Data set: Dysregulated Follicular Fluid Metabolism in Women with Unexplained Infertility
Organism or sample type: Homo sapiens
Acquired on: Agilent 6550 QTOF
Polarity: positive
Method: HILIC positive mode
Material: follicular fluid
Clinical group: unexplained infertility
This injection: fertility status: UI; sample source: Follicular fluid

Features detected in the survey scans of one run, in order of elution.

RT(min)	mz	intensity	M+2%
7.76	415.2111	6.5e3	-
7.76	547.2597	5.8e3	-
7.76	576.2682	5.1e3	-
7.76	427.2294	3.7e3	-
7.76	327.2024	3.4e3	-
7.76	537.1324	3.2e3	-
7.76	113.0697	3.0e3	-
7.82	158.0897	8.4e3	-
7.82	468.2452	7.4e3	-
7.82	424.2534	7.3e3	-
7.82	388.0904	7.0e3	-
7.82	554.3276	6.8e3	-
7.82	340.1878	6.4e3	-
7.82	198.0830	5.7e3	-
7.82	303.1641	5.6e3	-
7.82	299.0411	5.3e3	-
7.82	487.1716	4.9e3	-
7.82	381.0308	4.9e3	-
7.82	113.9998	3.8e3	-
7.82	326.1205	3.5e3	-
7.82	465.2781	3.5e3	-
7.82	144.1016	3.3e3	-
7.82	344.1308	3.1e3	-
7.82	484.2909	3.1e3	-
7.82	373.1870	2.8e3	-
7.82	564.3112	2.6e3	-
7.82	496.2878	2.5e3	-
7.82	680.4031	2.5e3	-
7.82	455.2941	2.5e3	-
7.82	526.3014	2.3e3	-
7.82	410.2101	2.2e3	-
7.82	551.3188	2.2e3	-
7.82	481.3105	2.1e3	-
7.82	540.3447	2.1e3	-
7.82	467.2935	2.1e3	-
7.82	621.3695	2.0e3	-
7.82	549.3017	1.8e3	-
7.82	552.3118	1.8e3	-
7.82	694.4203	1.8e3	-
7.82	626.3661	1.7e3	-
7.82	493.2359	1.7e3	-
7.82	498.3083	1.6e3	-
7.82	624.3333	1.5e3	-
7.82	562.3338	1.5e3	-
7.87	379.1977	7.9e3	-
7.87	454.2650	7.7e3	-
7.87	466.2652	7.4e3	-
7.87	523.2874	6.8e3	-
7.87	388.1464	5.2e3	-
7.87	403.0232	5.0e3	-
7.87	483.1518	4.2e3	-
7.87	112.0842	3.8e3	-
7.87	459.1833	3.0e3	-
7.87	402.1636	2.9e3	-
7.87	550.3284	2.9e3	-
7.87	115.0866	2.9e3	-
7.87	578.3276	2.7e3	-
7.87	129.0646	2.7e3	-
7.87	127.0223	2.6e3	-
7.87	491.2952	2.5e3	-
7.87	522.9805	2.4e3	-
7.87	438.2378	2.4e3	-
7.87	360.1585	2.3e3	-
7.87	109.0749	2.2e3	-
7.87	228.1799	2.2e3	-
7.87	431.1905	2.1e3	-
7.87	447.1852	2.1e3	-
7.87	510.3089	2.0e3	-
7.87	594.3559	1.8e3	-
7.87	367.2328	1.8e3	-
7.87	169.1425	1.7e3	-
7.87	177.1216	1.7e3	-
7.87	227.1819	1.6e3	-
7.87	579.3199	1.5e3	-
7.87	463.2363	1.3e3	-
7.93	248.1098	8.0e3	-
7.93	247.1376	7.7e3	-
7.93	178.0566	7.4e3	-
7.93	393.2127	7.4e3	-
7.93	171.0752	5.8e3	-
7.93	132.0746	5.0e3	-
7.93	295.1626	2.5e3	-
7.93	410.2396	2.3e3	-
7.93	391.2309	2.2e3	-
7.93	474.2327	1.7e3	-
7.93	492.2812	1.5e3	-
7.93	160.1312	1.4e3	-
7.99	188.1736	6.9e3	-
7.99	238.0685	5.5e3	-
7.99	185.0640	2.8e3	-
7.99	152.0705	2.5e3	-
7.99	200.0386	2.0e3	-
7.99	114.0639	1.8e3	-
7.99	219.0837	1.7e3	-
7.99	457.1210	1.6e3	-
7.99	420.2591	1.5e3	-
7.99	449.2429	1.5e3	-
8.06	220.0788	3.1e3	-
8.06	238.1106	3.1e3	-
8.06	255.0972	2.9e3	-
